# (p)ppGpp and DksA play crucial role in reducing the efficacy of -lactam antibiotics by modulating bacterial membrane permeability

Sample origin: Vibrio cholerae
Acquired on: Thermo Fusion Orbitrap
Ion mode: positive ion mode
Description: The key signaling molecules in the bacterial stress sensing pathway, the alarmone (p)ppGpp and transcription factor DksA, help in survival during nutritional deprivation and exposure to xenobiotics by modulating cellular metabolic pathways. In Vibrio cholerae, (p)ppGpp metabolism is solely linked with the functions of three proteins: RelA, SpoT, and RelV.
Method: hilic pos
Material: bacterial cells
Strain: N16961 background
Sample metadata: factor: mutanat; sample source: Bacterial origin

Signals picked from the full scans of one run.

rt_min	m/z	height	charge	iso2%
19.45	389.0951	4.1e4	-	-
19.45	373.1211	1.1e4	-	-
19.45	463.0277	9.8e3	-	-
19.45	263.2489	8.3e3	-	-
19.45	447.0538	7.8e3	-	-
19.48	194.1176	3.8e4	-	-
19.48	403.1108	2.8e4	-	-
19.48	131.0816	1.4e4	-	-
19.48	387.1369	1.1e4	-	-
19.48	477.0433	9.2e3	-	-
19.48	344.2263	8.0e3	-	-
19.48	134.0812	6.1e3	-	-
19.51	372.8301	5.3e3	-	-
19.54	332.1623	3.7e4	1	-
19.54	212.1645	8.5e3	-	-
19.57	790.5888	2.7e4	-	-
19.57	572.4373	2.5e4	-	-
19.57	616.4632	2.4e4	-	-
19.57	716.5518	2.3e4	1	-
19.57	732.5468	2.3e4	-	-
19.57	528.4108	2.3e4	-	-
19.57	247.2268	2.2e4	-	-
19.57	818.3593	2.2e4	-	-
19.57	722.5051	1.8e4	-	-
19.57	660.4895	1.6e4	-	-
19.57	748.5418	1.5e4	-	-
19.57	194.1539	1.4e4	-	-
19.57	195.1228	1.2e4	-	-
19.57	226.1802	1.0e4	-	-
19.57	176.0932	9.1e3	-	-
19.57	314.2691	8.3e3	-	-
19.57	263.2493	6.9e3	-	-
19.57	332.2796	6.8e3	-	-
19.57	177.0547	6.1e3	-	-
19.60	484.2542	6.5e4	1	-
19.60	424.3634	6.2e4	-	-
19.60	600.4683	6.1e4	1	-
19.60	584.4734	5.9e4	1	-
19.60	702.5363	5.5e4	1	-
19.60	628.4998	5.3e4	1	-
19.60	644.4945	4.9e4	1	-
19.60	672.5258	3.9e4	-	-
19.60	746.5627	3.8e4	1	-
19.60	590.4265	3.8e4	1	-
19.60	688.5207	3.3e4	-	-
19.60	634.4526	2.9e4	-	-
19.60	346.2773	2.9e4	-	-
19.60	329.0053	2.4e4	-	-
19.60	484.3846	2.3e4	-	-
19.60	678.4788	2.1e4	-	-
19.60	440.3584	2.1e4	-	-
19.60	238.1802	2.0e4	-	-
19.60	547.3609	1.9e4	-	-
19.60	327.0083	1.9e4	-	-
19.60	278.1751	1.8e4	-	-
19.60	228.1958	1.7e4	-	-
19.60	209.1648	1.6e4	-	-
19.60	576.4106	1.6e4	-	-
19.60	288.2533	1.5e4	-	-
19.60	620.4372	1.5e4	-	-
19.60	330.2640	1.5e4	-	-
19.60	396.3322	1.5e4	-	-
19.60	591.3871	1.5e4	-	-
19.60	635.4132	1.4e4	-	-
19.60	151.0965	1.4e4	-	-
19.60	760.5781	1.4e4	-	-
19.60	488.3583	1.3e4	-	-
19.60	267.1720	1.2e4	-	-
19.60	403.2327	1.2e4	-	-
19.60	381.2517	1.0e4	-	-
19.60	444.3321	9.8e3	-	-
19.60	577.3702	9.1e3	-	-
19.60	505.1838	8.9e3	-	-
19.60	310.2014	8.2e3	-	-
19.60	533.3444	7.9e3	-	-
19.60	240.2322	6.0e3	-	-
19.63	452.3947	7.1e4	1	-
19.63	394.3529	5.7e4	1	-
19.63	293.1748	5.0e4	-	-
19.63	432.2382	4.8e4	1	-
19.63	205.0859	4.3e4	-	-
19.63	408.3685	3.6e4	-	-
19.63	546.4002	3.6e4	1	-
19.63	473.2648	3.3e4	-	-
19.63	502.3740	3.2e4	-	-
19.63	371.3265	3.0e4	-	-
19.63	380.3371	2.8e4	-	-
19.63	415.2117	2.6e4	-	-
19.63	208.1696	2.5e4	-	-
19.63	458.3477	1.8e4	-	-
19.63	503.3347	1.8e4	-	-
19.63	532.3846	1.7e4	-	-
19.63	210.1852	1.6e4	-	-
19.63	428.3372	1.6e4	-	-
19.63	316.2847	1.4e4	-	-
19.63	458.3842	1.4e4	-	-
19.63	381.1100	1.3e4	-	-
19.63	331.1306	1.3e4	-	-
19.63	223.0965	1.2e4	-	-
19.63	399.3581	1.2e4	-	-
